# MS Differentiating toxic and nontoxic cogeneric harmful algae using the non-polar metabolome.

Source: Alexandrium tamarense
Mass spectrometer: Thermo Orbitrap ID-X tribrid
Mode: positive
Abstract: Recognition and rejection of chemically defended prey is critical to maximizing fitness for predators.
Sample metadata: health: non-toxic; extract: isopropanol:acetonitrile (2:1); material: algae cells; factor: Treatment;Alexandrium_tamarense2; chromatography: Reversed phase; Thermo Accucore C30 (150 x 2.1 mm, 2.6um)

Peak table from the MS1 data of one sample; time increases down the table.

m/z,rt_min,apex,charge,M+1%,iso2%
751.470,4.40,2.2e6,1,40,-
814.635,4.40,1.1e6,1,60,-
756.556,4.40,1.1e6,-,-,-
642.509,4.40,9.0e5,-,-,-
774.548,4.40,8.9e5,-,-,-
401.269,4.40,7.1e5,-,-,-
736.188,4.40,6.9e5,-,-,-
724.960,4.40,6.5e5,-,-,-
828.578,4.41,1.6e6,1,81,-
509.504,4.41,1.3e6,1,41,-
800.619,4.41,1.0e6,-,-,-
680.494,4.41,6.7e5,-,-,-
674.536,4.42,2.5e6,1,58,19
1002.739,4.42,2.4e6,1,52,21
1297.956,4.42,2.3e6,1,102,49
1325.003,4.42,1.5e6,1,85,68
592.650,4.42,1.4e6,1,41,-
960.693,4.42,1.1e6,-,-,-
762.573,4.42,9.2e5,-,-,-
715.566,4.42,8.9e5,1,68,-
842.651,4.42,7.9e5,-,-,-
563.467,4.43,5.7e6,1,35,10
545.457,4.43,5.2e6,1,37,-
614.481,4.43,3.7e6,1,48,-
608.525,4.43,3.4e6,1,30,-
1303.021,4.43,2.3e6,1,76,39
335.258,4.43,1.3e6,-,-,-
636.575,4.43,8.9e5,-,-,-
746.614,4.43,6.7e5,-,-,-
569.435,4.43,6.3e5,-,-,-
605.525,4.44,1.8e6,1,40,-
594.509,4.44,1.7e6,1,26,-
679.491,4.44,1.5e6,-,-,-
173.448,4.44,1.2e6,-,-,-
677.619,4.44,1.1e6,1,62,-
701.586,4.44,9.0e5,-,-,-
678.603,4.44,6.8e5,-,-,-
715.602,4.44,6.8e5,-,-,-
664.588,4.44,6.6e5,-,-,-
761.677,4.45,2.4e6,1,52,-
